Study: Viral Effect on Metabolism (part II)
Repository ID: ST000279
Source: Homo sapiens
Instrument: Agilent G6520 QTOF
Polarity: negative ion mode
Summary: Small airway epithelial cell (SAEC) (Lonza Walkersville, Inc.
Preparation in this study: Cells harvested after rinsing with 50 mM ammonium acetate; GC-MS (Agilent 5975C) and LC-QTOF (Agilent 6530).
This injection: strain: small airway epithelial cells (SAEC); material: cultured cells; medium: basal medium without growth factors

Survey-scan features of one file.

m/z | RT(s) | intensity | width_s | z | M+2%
274.055 | 400 | 3.9e3 | 129 | - | -
249.028 | 401 | 7.2e3 | 74 | - | -
253.074 | 404 | 4.0e3 | 267 | - | -
180.066 | 408 | 1.2e4 | 62 | - | -
118.051 | 418 | 1.0e4 | 88 | - | -
343.093 | 420 | 6.0e3 | 76 | - | -
109.041 | 432 | 6.6e3 | 96 | - | -
147.066 | 432 | 6.3e3 | 96 | - | -
314.115 | 434 | 1.3e4 | 68 | 1 | -
127.051 | 436 | 7.1e4 | 94 | - | -
357.132 | 436 | 1.6e4 | 67 | - | -
145.062 | 437 | 7.7e5 | 96 | 1 | -
497.136 | 438 | 8.2e3 | 61 | 1 | 13
330.095 | 439 | 3.8e3 | 56 | - | -
329.086 | 440 | 2.8e4 | 62 | - | -
128.037 | 440 | 2.2e4 | 95 | - | -
183.017 | 446 | 8.4e3 | 73 | - | -
351.070 | 468 | 4.7e3 | 69 | - | -
167.043 | 472 | 3.4e4 | 90 | - | -
313.112 | 473 | 9.6e4 | 67 | - | -
481.162 | 473 | 1.4e4 | 62 | - | -
335.094 | 473 | 8.5e3 | 69 | - | -
286.101 | 475 | 5.5e3 | 111 | 1 | -
387.044 | 482 | 4.0e3 | 34 | - | -
218.994 | 498 | 4.0e3 | 37 | - | -
373.067 | 499 | 4.1e3 | 41 | - | -
203.020 | 503 | 5.1e4 | 37 | - | -
429.028 | 503 | 6.5e3 | 28 | 1 | 70
322.112 | 504 | 4.4e3 | 39 | - | -
371.070 | 505 | 1.1e4 | 38 | 1 | -
262.976 | 507 | 5.0e3 | 28 | - | -
154.062 | 508 | 8.1e4 | 80 | - | -
205.018 | 508 | 1.7e4 | 35 | 1 | -
260.978 | 508 | 8.2e3 | 28 | - | -
227.065 | 510 | 9.6e3 | 54 | 1 | -
155.065 | 514 | 6.7e3 | 78 | - | -
212.021 | 515 | 6.3e3 | 36 | - | -
247.041 | 517 | 2.2e4 | 112 | 1 | 47
463.099 | 519 | 8.8e3 | 16 | 1 | 40
261.059 | 519 | 6.8e3 | 103 | - | -
521.058 | 520 | 5.3e3 | 13 | 1 | 72
274.051 | 520 | 4.0e3 | 104 | - | -
405.141 | 521 | 8.3e3 | 19 | 1 | 9
311.023 | 530 | 4.7e3 | 86 | - | -
773.225 | 537 | 4.0e3 | 39 | - | -
392.159 | 539 | 1.3e4 | 47 | - | -
513.144 | 539 | 8.6e3 | 44 | - | -
414.141 | 554 | 7.7e3 | 46 | - | -
131.046 | 564 | 6.5e3 | 78 | - | -
131.081 | 567 | 4.4e3 | 75 | - | -
218.103 | 569 | 4.7e3 | 63 | - | -
92.928 | 571 | 5.6e3 | 61 | - | -
528.880 | 573 | 4.1e3 | 49 | - | -
299.050 | 574 | 5.2e3 | 70 | - | -
616.087 | 576 | 5.1e3 | 76 | - | -
296.052 | 577 | 2.5e4 | 76 | - | -
410.966 | 578 | 1.5e4 | 55 | - | -
470.921 | 578 | 1.1e4 | 51 | - | -
649.301 | 578 | 4.2e3 | 98 | - | -
297.047 | 580 | 9.0e4 | 76 | - | -
412.963 | 581 | 1.5e4 | 58 | - | -
468.924 | 581 | 8.2e3 | 52 | - | -
353.008 | 582 | 3.4e4 | 75 | - | -
173.104 | 582 | 2.0e4 | 50 | - | -
673.044 | 583 | 1.5e4 | 61 | - | -
411.202 | 583 | 4.8e3 | 63 | 1 | -
94.925 | 583 | 3.9e3 | 52 | - | -
613.087 | 584 | 2.9e4 | 75 | - | -
729.005 | 584 | 5.9e3 | 55 | - | -
558.129 | 584 | 5.0e3 | 81 | - | -
955.971 | 585 | 8.0e3 | 105 | - | -
675.041 | 585 | 6.4e3 | 59 | - | -
732.999 | 585 | 4.8e3 | 49 | - | -
472.919 | 586 | 5.8e3 | 50 | - | -
298.049 | 587 | 9.8e3 | 77 | - | -
731.002 | 587 | 8.3e3 | 54 | - | -
671.046 | 588 | 1.3e4 | 62 | 1 | -
295.050 | 589 | 2.4e5 | 76 | - | -
615.085 | 589 | 2.3e4 | 72 | - | -
788.961 | 589 | 5.3e3 | 49 | 1 | -
355.005 | 590 | 2.5e4 | 71 | - | -
354.010 | 590 | 4.1e3 | 62 | - | -
931.128 | 591 | 7.3e3 | 65 | - | -
614.090 | 591 | 6.5e3 | 73 | - | -
357.008 | 591 | 5.7e3 | 63 | - | -
557.126 | 592 | 2.2e4 | 81 | - | -
617.083 | 592 | 5.8e3 | 75 | - | -
555.129 | 593 | 5.0e4 | 81 | - | -
187.042 | 593 | 9.2e3 | 57 | - | -
116.972 | 593 | 6.1e3 | 65 | - | -
414.962 | 593 | 5.9e3 | 59 | - | -
873.169 | 595 | 1.2e4 | 73 | 1 | 89
933.125 | 595 | 7.7e3 | 65 | - | -
815.210 | 596 | 2.7e4 | 80 | 1 | 51
556.132 | 597 | 1.1e4 | 82 | - | -
374.989 | 597 | 7.0e3 | 69 | 1 | 68
991.083 | 597 | 4.9e3 | 60 | - | -
1193.206 | 597 | 3.8e3 | 68 | 1 | 56
1133.250 | 598 | 5.5e3 | 74 | 1 | 98
1076.294 | 599 | 3.9e3 | 80 | - | -
319.028 | 601 | 7.3e3 | 82 | 1 | -
377.050 | 601 | 7.1e3 | 59 | - | -
317.031 | 602 | 1.9e4 | 77 | - | -
635.069 | 602 | 4.3e3 | 18 | 1 | 64
1075.291 | 603 | 8.6e3 | 80 | - | -
1077.290 | 603 | 5.6e3 | 81 | - | -
171.027 | 603 | 4.4e3 | 31 | - | -
349.104 | 605 | 8.2e3 | 18 | 1 | 12
577.111 | 606 | 9.9e3 | 18 | 1 | -
837.192 | 606 | 5.4e3 | 17 | 1 | -
357.025 | 606 | 5.2e3 | 5 | 1 | 53
661.096 | 606 | 5.2e3 | 18 | 1 | 49
246.982 | 611 | 4.9e3 | 10 | - | -
760.252 | 616 | 3.9e3 | 105 | - | -
483.099 | 617 | 7.9e3 | 36 | - | -
685.138 | 617 | 5.7e3 | 32 | - | -
661.171 | 617 | 5.2e3 | 32 | - | -
402.099 | 617 | 5.0e3 | 37 | - | -
757.251 | 620 | 6.5e4 | 106 | 1 | -
1017.333 | 620 | 3.2e4 | 41 | 1 | 30
579.172 | 620 | 1.7e4 | 31 | - | -
1039.314 | 620 | 8.8e3 | 27 | 1 | -
136.007 | 620 | 5.2e3 | 39 | - | -
683.155 | 620 | 3.8e3 | 32 | 1 | -
319.094 | 621 | 1.4e5 | 38 | 1 | -
401.096 | 621 | 2.9e4 | 36 | - | -
237.091 | 622 | 2.7e6 | 106 | 1 | 5
497.171 | 622 | 3.9e5 | 106 | 1 | 12
475.189 | 622 | 1.4e5 | 107 | 1 | 13
423.078 | 622 | 1.2e4 | 37 | - | -
601.155 | 622 | 9.4e3 | 31 | 1 | -
995.351 | 622 | 4.8e3 | 38 | - | -
505.080 | 623 | 4.9e3 | 37 | - | -
580.175 | 623 | 4.4e3 | 31 | - | -
648.193 | 623 | 4.1e3 | 36 | - | -
759.250 | 624 | 1.3e4 | 105 | - | -
520.156 | 624 | 1.2e4 | 32 | - | -
779.233 | 625 | 2.1e4 | 29 | 1 | 23
321.093 | 625 | 8.9e3 | 39 | - | -
235.076 | 625 | 8.0e3 | 43 | 1 | -
521.151 | 625 | 7.1e3 | 31 | - | -
341.076 | 626 | 3.7e4 | 38 | 1 | -
259.073 | 627 | 1.5e5 | 39 | 1 | -
519.153 | 627 | 5.5e4 | 32 | - | -
863.216 | 627 | 1.2e4 | 29 | - | -
257.054 | 628 | 1.3e4 | 46 | - | -
1123.297 | 628 | 6.0e3 | 27 | 1 | -
507.061 | 628 | 5.7e3 | 38 | - | -
1145.278 | 628 | 4.6e3 | 27 | - | -
541.136 | 629 | 1.7e4 | 33 | 1 | 14
261.070 | 630 | 9.5e3 | 40 | 1 | -
885.198 | 630 | 7.3e3 | 31 | 1 | 24
337.051 | 630 | 4.6e3 | 38 | - | -
425.061 | 630 | 4.3e3 | 37 | - | -
864.220 | 630 | 4.3e3 | 28 | - | -
388.115 | 631 | 1.5e4 | 39 | - | -
381.067 | 631 | 7.8e3 | 39 | 1 | -
603.137 | 632 | 1.1e4 | 33 | - | -
907.180 | 632 | 5.0e3 | 30 | 1 | 26
625.117 | 633 | 1.4e4 | 32 | 1 | 16
647.099 | 635 | 9.5e3 | 33 | 1 | 16
299.065 | 636 | 2.3e4 | 38 | 1 | 9
410.097 | 636 | 4.3e3 | 38 | - | -
753.063 | 636 | 3.9e3 | 17 | 1 | -
731.082 | 636 | 3.9e3 | 26 | 1 | -
689.398 | 636 | 3.8e3 | 37 | - | -
449.162 | 637 | 2.3e4 | 41 | 1 | -
447.039 | 637 | 6.5e3 | 38 | - | -
365.037 | 638 | 2.3e4 | 34 | 1 | 9
405.029 | 639 | 1.2e4 | 19 | 1 | -
510.993 | 640 | 5.8e3 | 16 | - | -
305.023 | 640 | 4.9e3 | 86 | - | -
471.000 | 641 | 8.9e3 | 19 | 1 | 11
576.964 | 641 | 4.9e3 | 17 | - | -
141.017 | 644 | 1.0e5 | 130 | 1 | 1
352.944 | 644 | 3.8e3 | 46 | - | -
150.017 | 645 | 1.1e4 | 24 | - | -
129.039 | 645 | 8.4e3 | 50 | - | -
210.038 | 645 | 4.2e3 | 50 | - | -
255.981 | 645 | 4.2e3 | 19 | - | -
246.981 | 646 | 1.3e4 | 52 | - | -
328.984 | 646 | 8.1e3 | 46 | - | -
181.007 | 646 | 8.0e3 | 84 | - | -
286.973 | 646 | 5.8e3 | 47 | - | -
223.020 | 646 | 5.3e3 | 98 | - | -
204.969 | 647 | 6.4e3 | 59 | - | -
270.942 | 647 | 6.3e3 | 49 | - | -
198.965 | 647 | 5.1e3 | 62 | - | -
345.011 | 647 | 4.2e3 | 49 | - | -
410.987 | 647 | 3.9e3 | 35 | - | -
294.903 | 648 | 1.2e4 | 41 | - | -
400.866 | 648 | 5.6e3 | 36 | - | -
128.035 | 649 | 1.3e5 | 50 | - | -
59.014 | 649 | 2.8e4 | 159 | 1 | -
188.939 | 650 | 2.3e4 | 51 | 1 | -
340.106 | 650 | 9.6e3 | 23 | - | -
334.895 | 652 | 5.3e3 | 38 | - | -
462.990 | 654 | 4.3e3 | 27 | - | -
233.046 | 656 | 4.1e3 | 93 | - | -
227.101 | 657 | 1.9e4 | 47 | 1 | -
185.091 | 657 | 9.9e3 | 39 | - | -
397.019 | 657 | 4.3e3 | 23 | 1 | -
145.098 | 658 | 9.5e4 | 52 | - | -
357.026 | 658 | 7.4e3 | 28 | - | -
122.968 | 658 | 6.7e3 | 52 | - | -
267.093 | 658 | 6.7e3 | 24 | 1 | -
313.185 | 658 | 5.7e3 | 17 | 1 | -
251.063 | 658 | 5.3e3 | 37 | - | -
263.067 | 658 | 4.6e3 | 29 | 1 | -
203.056 | 658 | 3.9e3 | 27 | - | -
167.080 | 660 | 8.9e3 | 40 | 1 | -
291.056 | 660 | 5.8e3 | 33 | - | -
333.065 | 660 | 4.2e3 | 36 | 1 | -
146.101 | 661 | 8.0e3 | 49 | - | -
228.931 | 665 | 8.1e3 | 44 | - | -
116.964 | 677 | 5.1e3 | 152 | - | -
176.983 | 679 | 1.4e4 | 131 | - | -
357.171 | 696 | 5.4e3 | 68 | - | -
262.954 | 704 | 4.2e3 | 68 | - | -
177.040 | 718 | 5.1e3 | 179 | - | -
982.995 | 721 | 2.3e4 | 4 | 1 | -
955.973 | 721 | 5.7e3 | 4 | - | -
996.013 | 721 | 5.3e3 | 4 | - | -
135.030 | 722 | 5.9e3 | 18 | - | -
156.991 | 733 | 1.0e4 | 64 | - | -
154.947 | 748 | 7.0e3 | 130 | - | -
195.051 | 749 | 5.3e3 | 16 | - | -
172.957 | 752 | 1.3e4 | 119 | - | -
247.044 | 757 | 1.0e4 | 132 | - | -
489.280 | 757 | 4.2e3 | 86 | - | -
487.282 | 758 | 6.4e3 | 76 | - | -
220.887 | 765 | 1.0e4 | 29 | - | -
204.913 | 766 | 1.3e4 | 29 | - | -
138.942 | 767 | 1.0e4 | 29 | - | -
249.025 | 767 | 5.3e3 | 23 | - | -
333.059 | 768 | 5.7e3 | 10 | - | -
433.295 | 769 | 1.6e4 | 77 | - | -
390.253 | 774 | 4.3e3 | 79 | - | -
233.046 | 775 | 3.9e3 | 32 | - | -
459.310 | 776 | 4.1e3 | 101 | 1 | -
175.043 | 777 | 8.9e4 | 157 | - | -
416.269 | 777 | 5.7e3 | 124 | - | -
122.968 | 778 | 5.3e3 | 29 | - | -
434.296 | 778 | 5.0e3 | 78 | - | -
154.012 | 785 | 1.2e4 | 8 | - | -
169.986 | 785 | 7.6e3 | 8 | - | -
132.030 | 787 | 4.3e4 | 11 | 1 | -
301.065 | 789 | 7.6e3 | 8 | 1 | -
317.042 | 790 | 5.2e3 | 7 | 1 | -
208.020 | 791 | 4.1e3 | 18 | - | -
168.028 | 792 | 5.5e4 | 15 | 1 | 2
184.002 | 792 | 3.5e4 | 15 | - | -
223.994 | 792 | 6.7e3 | 17 | - | -
359.044 | 792 | 5.3e3 | 12 | 1 | -
331.054 | 793 | 5.0e4 | 10 | 1 | 10
353.036 | 793 | 2.7e4 | 11 | 1 | 10
337.062 | 793 | 1.7e4 | 11 | - | -
390.992 | 793 | 8.0e3 | 12 | 1 | 18
146.046 | 794 | 6.7e5 | 12 | 1 | 1
128.035 | 794 | 7.4e4 | 12 | 1 | -
315.081 | 794 | 6.9e4 | 10 | 1 | -
375.018 | 794 | 1.1e4 | 12 | 1 | -
369.009 | 794 | 9.6e3 | 11 | 1 | 18
869.091 | 794 | 6.0e3 | 11 | 1 | 19
129.036 | 794 | 5.7e3 | 11 | - | -
560.026 | 794 | 4.3e3 | 11 | 1 | -
540.053 | 795 | 6.2e4 | 13 | 1 | 5
831.136 | 795 | 1.4e4 | 10 | 1 | 10
847.110 | 795 | 1.0e4 | 10 | 1 | 20
102.056 | 795 | 7.0e3 | 12 | 1 | -
853.119 | 795 | 4.2e3 | 10 | 1 | -
662.101 | 796 | 4.7e4 | 12 | 1 | 7
562.033 | 799 | 8.1e3 | 16 | - | -
578.008 | 799 | 7.3e3 | 16 | 1 | 12
160.062 | 803 | 4.7e3 | 11 | - | -
122.968 | 806 | 5.1e3 | 14 | - | -
407.279 | 812 | 1.1e4 | 86 | - | -
487.282 | 814 | 4.4e3 | 77 | - | -
122.974 | 815 | 4.7e3 | 16 | - | -
96.970 | 816 | 6.2e3 | 15 | - | -
168.041 | 817 | 6.3e3 | 13 | - | -
242.080 | 817 | 5.0e3 | 14 | 1 | -
182.059 | 818 | 6.3e3 | 15 | - | -
244.058 | 818 | 4.7e3 | 13 | - | -
459.310 | 828 | 4.4e3 | 77 | - | -
247.047 | 830 | 6.0e3 | 81 | - | -
122.968 | 834 | 5.4e3 | 49 | - | -
204.913 | 836 | 8.0e3 | 75 | - | -
447.273 | 837 | 3.8e3 | 82 | - | -
275.123 | 838 | 1.2e4 | 12 | 1 | -
138.941 | 840 | 9.3e3 | 77 | - | -
154.915 | 840 | 3.9e3 | 40 | - | -
416.269 | 845 | 6.3e3 | 76 | - | -
581.368 | 852 | 6.4e3 | 127 | - | -
434.296 | 852 | 5.2e3 | 80 | - | -
220.887 | 853 | 6.8e3 | 74 | - | -
249.028 | 853 | 5.0e3 | 31 | - | -
175.043 | 860 | 1.0e5 | 82 | - | -
433.295 | 864 | 1.7e4 | 82 | - | -
176.045 | 866 | 1.3e4 | 80 | - | -
253.021 | 870 | 5.2e3 | 76 | 1 | 25
285.046 | 870 | 4.7e3 | 77 | - | -
350.040 | 879 | 1.0e4 | 23 | - | -
366.014 | 880 | 1.7e4 | 22 | 1 | -
711.052 | 880 | 4.8e3 | 18 | - | -
657.122 | 881 | 1.3e4 | 16 | 1 | 17
177.040 | 881 | 6.7e3 | 46 | - | -
675.094 | 881 | 4.0e3 | 16 | - | -
328.058 | 882 | 9.6e4 | 19 | 1 | 7
143.046 | 882 | 1.8e4 | 15 | - | -
128.035 | 882 | 1.2e4 | 15 | - | -
381.987 | 882 | 7.4e3 | 22 | 1 | -
160.007 | 882 | 5.7e3 | 16 | - | -
210.088 | 882 | 4.4e3 | 17 | - | -
306.076 | 883 | 1.6e6 | 16 | 1 | 6
344.031 | 883 | 7.4e4 | 19 | 1 | 13
635.140 | 883 | 6.1e4 | 13 | 1 | 15
651.114 | 883 | 4.8e4 | 13 | 1 | 22
228.099 | 883 | 1.0e4 | 15 | 1 | -
288.065 | 883 | 9.4e3 | 16 | 1 | 8
260.089 | 883 | 7.3e3 | 16 | - | -
695.077 | 883 | 6.1e3 | 18 | 1 | -
613.158 | 883 | 6.0e3 | 12 | 1 | 20
145.062 | 883 | 3.8e3 | 16 | - | -
272.088 | 884 | 6.6e4 | 16 | 1 | 2
673.096 | 884 | 1.8e4 | 15 | 1 | -
254.077 | 884 | 8.9e3 | 18 | - | -
689.070 | 884 | 6.6e3 | 16 | 1 | -
387.996 | 892 | 3.9e3 | 27 | - | -
228.097 | 893 | 4.4e3 | 5 | - | -
248.973 | 896 | 2.1e4 | 29 | - | -
172.037 | 900 | 2.4e4 | 10 | 2 | -
367.061 | 900 | 7.9e3 | 10 | - | -
345.079 | 901 | 2.4e4 | 10 | - | -
383.035 | 901 | 4.6e3 | 10 | - | -
249.021 | 907 | 5.5e3 | 20 | - | -
416.269 | 908 | 5.1e3 | 36 | - | -
204.913 | 909 | 5.1e3 | 34 | - | -
247.049 | 910 | 5.4e3 | 23 | - | -
233.046 | 911 | 4.6e3 | 32 | 1 | -
253.021 | 912 | 4.8e3 | 34 | - | -
285.046 | 914 | 4.6e3 | 34 | - | -
220.887 | 915 | 3.8e3 | 34 | - | -
172.958 | 916 | 1.7e4 | 39 | - | -
390.253 | 916 | 4.3e3 | 37 | - | -
154.947 | 918 | 1.1e4 | 38 | - | -
275.220 | 919 | 6.4e3 | 127 | - | -
329.031 | 920 | 1.2e4 | 11 | - | -
122.975 | 928 | 3.8e3 | 4 | - | -
129.021 | 931 | 5.7e3 | 7 | - | -
285.099 | 931 | 4.6e3 | 111 | - | -
353.050 | 932 | 5.9e3 | 11 | 1 | -
613.139 | 933 | 1.1e4 | 9 | 1 | 6
248.973 | 934 | 6.8e3 | 123 | - | -
138.942 | 936 | 6.5e3 | 189 | - | -
133.014 | 937 | 1.6e5 | 10 | 1 | -
115.004 | 937 | 3.5e4 | 10 | 1 | -
249.017 | 937 | 3.9e3 | 11 | - | -
71.014 | 938 | 7.4e3 | 10 | - | -
112.041 | 940 | 7.8e3 | 10 | 1 | -
188.981 | 941 | 5.9e3 | 15 | - | -
628.054 | 947 | 1.2e4 | 10 | 1 | 7
229.013 | 947 | 4.7e3 | 10 | - | -
606.073 | 948 | 6.8e4 | 12 | 1 | 6
644.029 | 948 | 8.3e3 | 11 | 1 | 16
171.007 | 949 | 9.1e3 | 9 | - | -
289.033 | 950 | 5.6e3 | 13 | - | -
265.042 | 952 | 5.9e4 | 11 | - | -
96.970 | 952 | 5.0e3 | 14 | - | -
259.022 | 954 | 1.7e4 | 14 | 1 | -
603.002 | 954 | 1.4e4 | 11 | 1 | 13
145.015 | 954 | 7.6e3 | 24 | - | -
624.984 | 954 | 4.3e3 | 11 | - | -
565.047 | 955 | 1.3e5 | 11 | 1 | 5
587.028 | 955 | 1.9e4 | 12 | 1 | 6
425.080 | 961 | 1.5e4 | 11 | 1 | 14
664.116 | 962 | 4.3e3 | 11 | - | -
122.968 | 973 | 3.9e3 | 257 | - | -
346.055 | 974 | 6.2e3 | 11 | 1 | -
143.012 | 978 | 4.3e3 | 13 | - | -
77.040 | 979 | 4.4e4 | 18 | 1 | -
165.020 | 980 | 8.0e5 | 17 | 1 | 1
121.030 | 980 | 7.0e5 | 17 | 1 | 1
187.001 | 980 | 1.6e4 | 14 | 1 | -
353.027 | 980 | 1.3e4 | 10 | 1 | -
202.975 | 980 | 9.2e3 | 14 | 1 | -
588.073 | 991 | 6.5e3 | 10 | 1 | -
604.069 | 992 | 5.0e3 | 10 | 1 | -
174.951 | 1007 | 4.3e3 | 26 | - | -
611.143 | 1010 | 6.7e4 | 12 | 1 | 15
633.125 | 1010 | 1.4e4 | 12 | 1 | 16
649.099 | 1010 | 8.4e3 | 12 | 1 | 20
305.068 | 1010 | 7.2e3 | 12 | 2 | -
581.368 | 1017 | 6.5e3 | 382 | - | -
247.056 | 1036 | 6.1e3 | 16 | - | -
390.253 | 1044 | 4.5e3 | 404 | - | -
304.078 | 1050 | 6.2e3 | 10 | - | -
447.274 | 1051 | 4.0e3 | 406 | - | -
285.099 | 1058 | 4.4e3 | 108 | - | -
197.040 | 1069 | 7.2e4 | 11 | - | -
